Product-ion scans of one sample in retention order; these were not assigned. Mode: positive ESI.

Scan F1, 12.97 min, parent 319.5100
95.061 11
109.105 9
111.133 3
121.134 6
123.129 9
135.143 7
137.147 6
147.032 3
151.138 8
161.207 2
175.139 6
179.233 3
189.213 3
191.214 4
203.193 2
205.179 8
219.272 6
233.278 3
235.162 6
249.304 4
259.033 3
261.200 3
263.122 5
273.217 3
277.209 3
301.268 100
302.180 7

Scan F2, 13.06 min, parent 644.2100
208.919 2
222.985 7
224.112 3
225.003 6
355.047 6
356.071 5
357.103 11
371.077 12
372.117 7
373.076 19
445.181 5
446.226 7
447.185 13
459.263 3
559.026 3
579.035 4
584.549 2
586.329 4
593.307 2
595.023 100
609.223 20
626.357 8
627.516 25

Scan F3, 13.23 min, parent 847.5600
97.065 9
115.049 2
153.938 2
163.111 5
182.981 2
205.159 18
219.175 100
235.933 3
322.986 3
334.178 6
359.164 2
401.477 3
483.278 2
552.344 24
597.333 2
630.913 3
770.523 7

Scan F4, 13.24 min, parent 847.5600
219.210 12
468.222 3
524.394 4
552.349 53
574.430 3
580.416 5
630.324 2
686.457 2
762.304 6
770.529 100
787.417 4
788.395 2
789.432 3
797.874 3
798.566 10
811.000 2
812.581 4
815.565 3
829.465 4

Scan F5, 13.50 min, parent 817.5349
264.996 2
283.023 100
535.481 29
557.457 28
575.477 5
799.516 3

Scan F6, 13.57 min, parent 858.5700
221.095 16
305.011 12
306.185 12
351.079 11
450.304 15
462.377 13
533.612 12
591.579 11
598.681 28
605.517 18
615.308 13
616.456 30
696.450 15
714.495 19
727.610 18
728.606 11
758.345 13
760.744 15
773.401 100
774.360 15
776.685 24
777.311 17
784.428 15
798.513 54
799.567 60
800.758 73
802.728 16
812.283 18
815.457 16
822.570 59
826.636 22
827.829 13
839.700 18
840.811 62
841.638 15
850.054 40

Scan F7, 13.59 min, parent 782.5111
219.175 100
260.165 52
303.171 23
346.177 36

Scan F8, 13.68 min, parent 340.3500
95.109 3
97.110 3
112.110 2
114.136 2
137.136 2
150.183 3
157.130 2
163.160 2
164.212 3
170.188 2
171.202 3
178.194 2
185.196 3
199.176 4
212.243 2
213.208 3
227.199 4
241.270 4
242.281 3
255.266 5
269.285 5
304.353 49
305.332 44
322.386 96
323.339 100

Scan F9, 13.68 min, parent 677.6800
322.352 4
338.324 54
339.315 100
340.331 50

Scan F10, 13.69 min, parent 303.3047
67.088 4
93.103 9
107.114 13
109.124 30
111.138 10
121.112 46
123.099 23
135.130 100
137.151 19
149.149 92
151.171 13
163.145 74
177.158 51
179.189 10
191.189 43
193.180 15
205.197 38
207.196 25
219.204 37
221.218 29
233.212 37
235.236 5
247.265 38
261.249 17
275.255 9

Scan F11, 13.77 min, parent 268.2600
95.108 2
97.075 2
109.129 2
114.060 3
123.096 3
125.048 2
128.159 3
135.171 3
137.095 3
139.148 2
142.142 3
149.108 4
156.109 3
163.111 4
167.159 2
177.151 3
198.179 3
212.140 3
233.197 57
251.219 100

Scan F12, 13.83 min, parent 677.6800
322.357 4
338.347 54
339.314 100
340.326 52

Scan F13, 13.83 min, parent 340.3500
199.162 2
228.268 2
256.324 2
270.250 3
284.301 2
303.265 3
304.342 9
305.310 46
322.393 17
323.339 100

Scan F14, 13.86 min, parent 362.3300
109.948 1
210.760 1
328.186 1
362.332 100

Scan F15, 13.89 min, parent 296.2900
114.139 3
128.172 5
135.153 2
149.133 5
151.174 2
156.165 3
163.168 4
165.210 2
170.066 4
177.218 3
191.140 3
198.233 6
205.232 2
226.210 4
240.290 4
254.266 3
261.272 65
278.260 6
279.271 100

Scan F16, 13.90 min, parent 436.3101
98.975 4
376.289 100
394.300 18
436.311 87

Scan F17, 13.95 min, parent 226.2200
100.133 40
124.003 2
128.144 2
141.149 32
156.184 2
166.165 35
167.189 54
169.129 7
184.235 3
190.243 2
198.021 2
208.184 40
209.223 100

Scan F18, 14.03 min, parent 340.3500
97.113 2
157.115 2
199.165 3
213.166 3
214.255 2
228.208 2
241.202 4
255.259 2
256.259 3
270.232 2
284.325 4
303.277 3
304.327 11
305.312 48
322.331 25
323.313 100

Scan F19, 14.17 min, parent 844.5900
190.994 3
369.193 7
381.175 9
396.224 5
409.280 6
415.265 7
542.408 6
582.053 24
586.054 4
593.060 4
620.876 5
626.148 39
644.463 8
670.461 9
697.526 3
710.652 6
731.368 7
754.391 7
759.068 15
760.132 7
762.109 4
763.043 8
764.088 5
770.407 8
781.254 21
782.810 9
784.083 7
785.224 11
786.326 20
787.371 6
788.444 100
800.356 8
802.321 6
808.629 4
826.528 37
827.174 3

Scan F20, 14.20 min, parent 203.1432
107.077 6
109.136 3
121.118 36
142.091 6
157.175 5
161.167 100
175.220 80
184.236 6
187.089 12
188.184 27

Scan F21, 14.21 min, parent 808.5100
152.007 9
153.011 1
219.175 4
220.178 3
221.182 1
241.157 4
242.160 3
243.164 1
370.175 15
371.178 16
372.181 5
588.343 3
589.346 11
590.348 9
808.516 100

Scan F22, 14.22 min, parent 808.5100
241.152 7
242.176 4
370.174 36
371.153 36
372.174 11
588.370 31
589.378 100
590.359 64

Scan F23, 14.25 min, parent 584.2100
237.080 100
238.080 34
239.076 57
311.099 6
312.100 2
313.096 6

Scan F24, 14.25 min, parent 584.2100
237.060 16
238.051 6
239.083 10
313.086 2
373.088 5
534.358 9
535.142 100

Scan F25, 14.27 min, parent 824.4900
342.990 3
386.118 8
387.170 6
519.450 5
604.392 16
605.333 72
606.307 100
732.336 3
739.315 5
766.582 3
767.519 21
768.569 21
806.561 9
807.505 9
813.109 3

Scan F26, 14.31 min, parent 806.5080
241.135 2
370.138 11
588.304 26
806.501 100

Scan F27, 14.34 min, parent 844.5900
338.203 16
358.269 12
408.321 15
409.293 16
417.439 16
440.305 17
467.124 25
468.280 19
488.880 15
499.512 24
533.714 18
545.655 21
590.265 16
626.271 100
628.505 22
644.427 34
645.710 21
651.161 12
674.825 14
694.878 13
733.449 12
734.325 17
751.578 19
759.754 16
764.352 19
769.239 27
781.440 29
783.485 22
785.019 45
787.980 40
795.480 23
801.175 19
802.220 15
806.062 37
826.615 61
827.499 19

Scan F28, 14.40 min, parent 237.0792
104.106 19
107.121 2
111.135 2
121.145 3
123.166 5
137.114 3
138.184 4
143.157 2
149.175 3
152.197 6
161.100 4
163.164 2
177.097 18
179.171 17
181.205 4
191.145 4
193.148 3
195.128 7
201.142 5
209.170 6
218.162 3
219.154 81
220.146 9
237.075 100

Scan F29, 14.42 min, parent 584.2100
237.080 100
238.080 32
239.076 53
311.098 4
312.099 2
313.096 5

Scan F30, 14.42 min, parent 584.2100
237.090 16
238.071 6
239.072 11
313.181 3
371.119 2
373.096 4
534.349 9
535.159 100
567.371 3

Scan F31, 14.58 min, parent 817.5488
179.173 4
203.108 6
219.124 100
235.272 4
283.052 2
507.369 2
520.126 4
576.234 8
631.372 3
632.327 11
645.665 3
686.787 3
688.201 28
732.221 3
733.144 3
742.561 4
744.254 76
755.044 2
757.344 4
759.571 3
799.011 4
799.686 4
800.660 13

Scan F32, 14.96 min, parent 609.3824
95.894 6
135.081 15
307.109 22
312.779 7
328.922 6
363.172 100
419.233 18
454.983 6
549.045 6

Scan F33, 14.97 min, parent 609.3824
267.185 6
275.280 5
318.931 5
325.245 6
329.292 5
363.239 11
365.262 7
379.246 6
407.183 4
419.311 68
421.174 10
435.093 9
437.325 10
449.329 5
451.307 4
459.203 4
470.550 5
475.299 100
479.533 8
507.130 12
509.430 4
521.321 16
524.225 12
535.336 12
547.516 6
548.775 27
549.402 35
550.415 13
551.290 38
553.350 32
563.312 6
565.273 13
573.274 8
591.283 60
592.529 32
600.947 7

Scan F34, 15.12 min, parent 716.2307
107.931 2
147.066 3
149.045 9
163.062 4
207.035 4
221.084 8
223.064 14
225.043 8
237.080 63
251.093 3
266.999 11
281.051 25
285.011 24
297.081 3
299.063 18
311.098 3
341.018 52
355.070 100
359.030 34
371.100 5
400.985 3
407.986 2
427.136 2
429.090 16
437.789 2
529.344 2
567.008 2
618.184 3

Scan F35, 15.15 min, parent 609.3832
251.202 8
309.200 10
321.221 9
355.102 43
363.353 9
365.241 8
443.215 8
451.239 10
458.934 10
470.363 9
475.193 13
477.365 9
479.222 31
489.449 9
493.436 9
495.389 10
508.574 19
509.328 10
511.378 8
521.329 8
524.026 17
525.115 15
527.400 8
535.353 18
548.502 15
549.316 71
550.127 16
551.221 66
552.281 15
565.440 11
567.443 8
573.217 10
577.021 9
589.989 10
591.281 100
592.398 74

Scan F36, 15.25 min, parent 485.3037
122.971 8
195.097 15
223.209 8
239.104 9
256.318 12
267.143 11
281.195 8
291.217 8
295.235 10
297.095 11
327.296 10
339.115 10
353.178 9
355.181 15
359.249 20
365.233 12
369.189 12
395.203 8
396.375 9
397.191 18
400.302 11
401.108 10
403.152 10
411.081 32
425.069 87
425.939 14
427.195 27
428.146 8
439.347 9
441.126 13
442.017 10
450.236 8
466.285 11
467.307 100
468.278 37
476.724 26

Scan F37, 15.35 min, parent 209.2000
86.102 3
101.107 3
111.057 3
113.017 4
121.135 3
124.137 11
133.101 4
135.063 6
139.183 24
149.061 69
151.006 13
152.140 21
153.163 9
161.185 2
163.143 13
167.204 55
173.117 2
176.971 3
181.176 6
191.130 100
192.169 13

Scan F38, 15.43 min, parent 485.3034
195.185 2
197.086 3
253.144 2
255.154 3
295.164 3
309.084 2
311.077 3
325.113 3
327.312 2
339.157 4
343.386 3
353.220 5
355.202 7
357.001 2
359.188 6
369.262 2
371.153 2
395.282 2
397.092 6
400.005 6
401.021 3
402.857 2
411.231 4
425.091 18
426.068 6
427.181 9
429.225 3
441.040 3
443.247 2
449.209 4
450.089 3
466.259 3
467.328 20
468.376 8
476.722 5
485.304 100

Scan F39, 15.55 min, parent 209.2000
109.112 2
113.060 5
121.049 3
123.102 4
124.104 7
135.121 6
138.111 3
139.164 17
149.005 48
151.078 10
152.149 23
163.203 9
166.165 3
167.088 35
177.057 3
182.207 35
191.094 100
192.217 16

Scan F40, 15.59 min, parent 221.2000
111.112 4
113.130 6
119.084 4
121.144 8
125.112 3
135.149 3
137.161 5
147.180 5
149.174 4
151.030 2
161.089 32
161.913 9
163.085 18
164.139 4
165.186 3
175.154 15
177.193 4
178.224 2
179.099 18
180.044 5
189.197 6
193.227 17
203.218 100
204.131 26

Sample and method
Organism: Homo sapiens
Acquired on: LTQ Velos ETD
Clinical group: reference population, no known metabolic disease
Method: LC-MS/MS lipidomics, positive mode
Material: cerebrospinal fluid
Study: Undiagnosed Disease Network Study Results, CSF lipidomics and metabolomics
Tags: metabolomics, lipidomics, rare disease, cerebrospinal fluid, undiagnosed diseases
